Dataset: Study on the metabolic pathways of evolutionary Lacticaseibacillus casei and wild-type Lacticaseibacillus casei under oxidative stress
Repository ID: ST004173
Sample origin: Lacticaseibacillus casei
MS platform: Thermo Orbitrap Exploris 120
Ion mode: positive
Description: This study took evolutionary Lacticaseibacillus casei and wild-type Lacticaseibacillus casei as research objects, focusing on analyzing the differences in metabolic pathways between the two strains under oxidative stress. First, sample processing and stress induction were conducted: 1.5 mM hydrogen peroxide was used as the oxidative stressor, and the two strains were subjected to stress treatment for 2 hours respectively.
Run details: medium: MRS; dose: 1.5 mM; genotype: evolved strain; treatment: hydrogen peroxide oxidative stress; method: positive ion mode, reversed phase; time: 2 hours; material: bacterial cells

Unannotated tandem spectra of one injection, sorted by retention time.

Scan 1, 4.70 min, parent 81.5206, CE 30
# S (> 20 %)
54.034; 40.018
# M (5–20 %)
79.018; 42.034

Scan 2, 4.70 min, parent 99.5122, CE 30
# S (> 20 %)
69.034; 58.029; 47.077

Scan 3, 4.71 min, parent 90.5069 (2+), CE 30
# S (> 20 %)
44.049
# W (≤ 5 %)
90.508; 88.004; 45.053; 82.350; 78.999; 63.495

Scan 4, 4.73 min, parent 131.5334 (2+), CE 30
# S (> 20 %)
90.507; 111.020; 99.512; 86.096
# M (5–20 %)
88.004; 78.999; 112.018; 91.505; 100.510; 131.533; 111.522; 100.014; 91.009
# W (≤ 5 %)
115.964; 69.994; 138.980; 133.975

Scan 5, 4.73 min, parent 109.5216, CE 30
# S (> 20 %)
77.999; 87.004; 89.008; 98.014
# M (5–20 %)
42.034; 68.993; 77.001; 86.006
# W (≤ 5 %)
82.996; 90.008

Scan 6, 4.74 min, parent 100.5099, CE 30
# S (> 20 %)
59.060
# M (5–20 %)
60.044

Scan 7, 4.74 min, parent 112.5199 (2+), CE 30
# S (> 20 %)
91.505; 100.510; 79.997; 89.002
# M (5–20 %)
92.503; 117.960; 101.509; 92.006; 140.975; 135.970; 84.994; 112.519; 80.995; 101.011; 90.001; 70.991
# W (≤ 5 %)
89.503; 80.498; 132.532

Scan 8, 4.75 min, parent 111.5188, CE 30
# S (> 20 %)
78.999; 88.004; 79.997; 42.034; 83.997; 89.002
# M (5–20 %)
84.994; 91.009; 98.000; 100.014; 69.994; 93.002; 70.992

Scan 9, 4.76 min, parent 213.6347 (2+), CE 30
# S (> 20 %)
172.608; 193.121; 57.070
# M (5–20 %)
213.635; 173.110; 118.086; 181.614; 193.623; 71.085; 270.101; 284.116
# W (≤ 5 %)
173.606; 57.067; 194.119; 130.999; 149.570; 88.076

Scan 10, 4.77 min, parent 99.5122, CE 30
# S (> 20 %)
58.029; 72.045; 69.033; 82.065; 87.108

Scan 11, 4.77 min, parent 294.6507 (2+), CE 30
# S (> 20 %)
287.200; 143.000; 235.614; 277.217; 256.126
# M (5–20 %)
155.995; 215.100; 226.608; 161.011; 288.204; 236.115; 269.190; 158.995; 244.619; 206.095; 95.085; 247.121; 109.101; 256.627; 81.069; 184.027; 111.081

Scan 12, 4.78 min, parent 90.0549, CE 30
# S (> 20 %)
44.049; 90.055

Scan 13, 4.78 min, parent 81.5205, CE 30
# S (> 20 %)
54.034; 40.018
# M (5–20 %)
48.939

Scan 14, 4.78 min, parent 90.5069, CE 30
# S (> 20 %)
44.049
# W (≤ 5 %)
78.999

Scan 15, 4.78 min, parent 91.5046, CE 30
# S (> 20 %)
45.053; 44.049; 89.002; 52.018; 79.997

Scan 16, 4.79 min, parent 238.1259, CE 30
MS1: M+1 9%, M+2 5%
# S (> 20 %)
238.126

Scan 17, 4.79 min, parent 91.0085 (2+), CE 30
# S (> 20 %)
44.050; 47.333; 95.958; 50.255; 46.305; 51.563; 87.326; 45.053; 67.349; 46.616; 61.279

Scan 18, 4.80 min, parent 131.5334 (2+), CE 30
# S (> 20 %)
90.507; 111.020; 99.512; 86.096
# M (5–20 %)
88.004; 78.999; 91.505; 112.018; 100.510; 111.522; 131.533; 100.014; 91.009
# W (≤ 5 %)
138.980; 115.964; 69.994; 133.975

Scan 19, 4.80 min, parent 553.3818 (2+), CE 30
# S (> 20 %)
309.279; 133.086
# M (5–20 %)
310.282; 177.112; 155.070; 309.324
# W (≤ 5 %)
131.069; 121.101; 355.590; 174.348; 250.142

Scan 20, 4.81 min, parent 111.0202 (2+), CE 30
# S (> 20 %)
90.507; 99.512; 111.020; 78.999; 88.004
# M (5–20 %)
115.964; 83.997; 138.980; 91.505; 133.975; 100.510; 69.994; 91.009
# W (≤ 5 %)
131.533; 100.014; 89.002; 79.997; 98.000

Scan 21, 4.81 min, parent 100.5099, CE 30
# S (> 20 %)
59.060
# M (5–20 %)
60.044

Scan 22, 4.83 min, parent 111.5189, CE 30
# S (> 20 %)
78.999; 88.004; 79.997; 83.997; 89.002; 42.034
# M (5–20 %)
69.994; 84.995; 91.009; 98.000; 100.014
# W (≤ 5 %)
93.002; 98.998; 93.999

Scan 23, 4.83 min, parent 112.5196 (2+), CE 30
# S (> 20 %)
91.505; 100.510; 79.997; 89.002
# M (5–20 %)
117.960; 92.503; 92.006; 101.509; 135.970; 84.994; 140.976; 80.995; 101.011; 112.519; 70.991; 90.000; 132.531
# W (≤ 5 %)
80.498; 98.997

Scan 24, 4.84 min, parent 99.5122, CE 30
# S (> 20 %)
69.033; 49.950

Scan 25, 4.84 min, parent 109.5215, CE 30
# S (> 20 %)
77.999; 87.004; 89.008; 98.014; 42.034
# M (5–20 %)
68.993; 77.001; 90.008; 82.997
# W (≤ 5 %)
86.006

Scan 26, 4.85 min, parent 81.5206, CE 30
# S (> 20 %)
54.034
# M (5–20 %)
48.947

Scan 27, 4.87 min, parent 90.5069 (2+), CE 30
# S (> 20 %)
44.050
# W (≤ 5 %)
159.758

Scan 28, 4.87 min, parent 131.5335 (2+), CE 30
# S (> 20 %)
111.020; 90.507; 99.512; 86.096
# M (5–20 %)
88.004; 78.999; 112.018; 91.505; 100.510; 111.522; 131.533; 91.009; 100.014
# W (≤ 5 %)
115.964; 138.980; 69.994; 133.975

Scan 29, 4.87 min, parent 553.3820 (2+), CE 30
# S (> 20 %)
309.279; 133.086
# M (5–20 %)
310.282; 177.112; 155.070
# W (≤ 5 %)
131.070

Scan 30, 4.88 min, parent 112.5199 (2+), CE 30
# S (> 20 %)
91.505; 100.510; 79.997; 89.002
# M (5–20 %)
92.503; 117.959; 101.509; 84.994; 92.006; 101.011; 140.975; 135.970; 112.519; 70.991; 80.995
# W (≤ 5 %)
132.531; 90.000; 80.498

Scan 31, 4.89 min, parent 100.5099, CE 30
# S (> 20 %)
59.060
# M (5–20 %)
60.044

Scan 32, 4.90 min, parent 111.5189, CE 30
# S (> 20 %)
78.999; 88.004; 79.997; 89.002; 83.997; 42.034
# M (5–20 %)
91.009; 84.995; 69.994; 98.000; 100.014
# W (≤ 5 %)
93.002; 98.998; 70.992; 97.009

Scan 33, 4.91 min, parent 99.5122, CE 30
# S (> 20 %)
69.033; 58.029; 72.044; 83.086; 82.065

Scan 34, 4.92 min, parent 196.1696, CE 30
# S (> 20 %)
196.169
# M (5–20 %)
57.070; 154.967; 113.940; 92.966; 126.972
# W (≤ 5 %)
131.951; 110.977; 172.978; 108.961; 149.988; 141.000; 139.988; 125.964; 133.992; 167.998; 128.987; 170.027; 173.973; 102.884; 155.973

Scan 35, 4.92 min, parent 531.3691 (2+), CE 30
# S (> 20 %)
309.279; 133.086
# M (5–20 %)
310.281; 309.324
# W (≤ 5 %)
155.070; 177.112; 111.044; 121.102; 226.936; 484.669; 131.070

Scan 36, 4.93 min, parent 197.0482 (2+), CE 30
# S (> 20 %)
254.973; 57.070; 272.984; 296.000; 139.988
# M (5–20 %)
141.000; 212.074; 170.027; 255.976; 117.980; 116.972; 176.000; 273.986
# W (≤ 5 %)
155.968; 169.133; 253.974; 72.081; 297.004; 272.947; 231.958; 256.967

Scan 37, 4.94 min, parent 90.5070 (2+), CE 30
# S (> 20 %)
44.050
# W (≤ 5 %)
126.113; 53.052; 93.799; 80.143

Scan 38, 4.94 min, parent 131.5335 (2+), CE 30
# S (> 20 %)
90.507; 111.020; 99.512; 86.096
# M (5–20 %)
88.004; 78.999; 91.505; 112.018; 100.510; 131.533; 111.522; 91.009; 100.014
# W (≤ 5 %)
115.964; 69.994; 138.980; 133.975

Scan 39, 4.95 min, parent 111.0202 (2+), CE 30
# S (> 20 %)
90.507; 99.512; 111.020; 78.999; 88.004
# M (5–20 %)
115.964; 83.997; 91.505; 138.980; 133.975; 69.994; 91.009; 100.510; 79.997
# W (≤ 5 %)
100.014; 131.533; 98.000

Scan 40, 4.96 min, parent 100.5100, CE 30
# S (> 20 %)
59.060
# M (5–20 %)
60.044

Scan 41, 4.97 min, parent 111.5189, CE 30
# S (> 20 %)
78.999; 88.004; 79.997; 83.997; 42.034; 89.002
# M (5–20 %)
91.009; 98.000; 69.994; 84.995; 100.014
# W (≤ 5 %)
93.002; 70.992; 98.998; 97.009

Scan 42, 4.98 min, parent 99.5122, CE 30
# S (> 20 %)
69.033; 58.029; 83.086; 50.065; 53.929

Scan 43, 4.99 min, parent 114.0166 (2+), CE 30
# S (> 20 %)
114.017; 102.509; 93.503; 91.001; 81.995; 93.005; 102.011
# M (5–20 %)
68.049; 101.509; 86.060; 90.001; 92.503; 90.502; 134.530; 94.004; 96.044; 139.967; 144.973; 121.957; 103.010; 72.990; 143.974

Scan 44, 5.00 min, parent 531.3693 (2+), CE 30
# S (> 20 %)
309.279; 133.086
# M (5–20 %)
310.284; 177.113; 155.070
# W (≤ 5 %)
111.044

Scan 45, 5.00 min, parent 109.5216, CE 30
# S (> 20 %)
77.999; 87.004; 89.008; 98.014
# M (5–20 %)
42.034; 68.993; 77.001; 82.997
# W (≤ 5 %)
86.006; 88.004

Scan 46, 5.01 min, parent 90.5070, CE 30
# S (> 20 %)
44.049
# W (≤ 5 %)
90.507; 65.124; 49.547; 45.323

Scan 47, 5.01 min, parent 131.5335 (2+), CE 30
# S (> 20 %)
90.507; 111.020; 99.512; 86.096
# M (5–20 %)
88.004; 78.999; 91.505; 112.018; 131.533; 100.510; 111.522; 91.009; 100.014
# W (≤ 5 %)
115.964; 69.994; 138.980; 133.975

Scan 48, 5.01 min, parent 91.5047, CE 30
# S (> 20 %)
75.894; 45.053; 55.043

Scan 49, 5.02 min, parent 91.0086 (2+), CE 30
# S (> 20 %)
177.896; 78.999; 126.175

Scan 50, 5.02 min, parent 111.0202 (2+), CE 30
# S (> 20 %)
90.507; 99.512; 111.020; 78.999; 88.004
# M (5–20 %)
115.964; 83.997; 138.980; 91.505; 133.975; 100.510; 69.994
# W (≤ 5 %)
131.533; 91.009; 100.014; 79.997; 98.000

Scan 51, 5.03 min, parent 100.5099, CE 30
# S (> 20 %)
59.060
# M (5–20 %)
60.044

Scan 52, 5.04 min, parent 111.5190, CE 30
# S (> 20 %)
78.999; 88.004; 79.997; 83.997; 42.034; 89.002
# M (5–20 %)
84.995; 91.009; 69.994; 98.000; 100.014; 93.002
# W (≤ 5 %)
98.997; 92.006; 70.992

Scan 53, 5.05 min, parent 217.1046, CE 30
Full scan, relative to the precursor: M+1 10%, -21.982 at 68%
# S (> 20 %)
217.105
# M (5–20 %)
135.927
# W (≤ 5 %)
57.070; 61.897; 188.040

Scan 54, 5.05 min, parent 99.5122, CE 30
# S (> 20 %)
69.034; 83.086; 72.044; 58.029; 48.909

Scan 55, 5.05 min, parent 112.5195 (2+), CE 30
# S (> 20 %)
91.505; 100.510; 79.997; 89.002
# M (5–20 %)
92.503; 117.960; 84.994; 92.006; 101.509; 112.519; 101.011; 135.970; 140.975; 80.995; 90.001; 70.991
# W (≤ 5 %)
132.531; 98.998; 94.000; 80.498

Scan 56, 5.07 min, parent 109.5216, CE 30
# S (> 20 %)
77.999; 87.004; 89.008; 98.014
# M (5–20 %)
42.034; 68.993; 82.997; 77.001
# W (≤ 5 %)
90.008; 86.006

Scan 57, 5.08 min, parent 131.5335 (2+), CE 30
# S (> 20 %)
90.507; 111.020; 99.512; 86.096
# M (5–20 %)
78.999; 88.004; 91.505; 112.018; 131.533; 100.510; 111.522; 100.014; 91.009
# W (≤ 5 %)
115.964; 69.994; 138.980; 133.975

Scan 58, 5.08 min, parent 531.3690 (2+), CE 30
# S (> 20 %)
309.279; 133.086
# M (5–20 %)
310.284; 177.112; 155.070
# W (≤ 5 %)
111.044; 466.655; 135.117; 484.660

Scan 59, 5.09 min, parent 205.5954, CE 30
# S (> 20 %)
149.024; 71.049; 120.081; 116.053; 57.070; 188.071; 121.101; 125.908

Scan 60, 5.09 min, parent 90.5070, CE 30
# S (> 20 %)
44.050
# W (≤ 5 %)
78.999; 80.049

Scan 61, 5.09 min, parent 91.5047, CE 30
# S (> 20 %)
45.053; 44.050; 56.911

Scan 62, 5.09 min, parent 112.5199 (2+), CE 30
# S (> 20 %)
91.505; 100.510; 79.997; 89.002
# M (5–20 %)
92.503; 117.960; 84.995; 92.006; 140.976; 101.509; 112.519; 135.970; 101.011; 70.991; 80.995; 132.531
# W (≤ 5 %)
90.001; 80.498; 98.998

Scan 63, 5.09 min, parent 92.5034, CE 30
# S (> 20 %)
49.598; 54.177; 41.801; 47.363; 42.502; 66.053
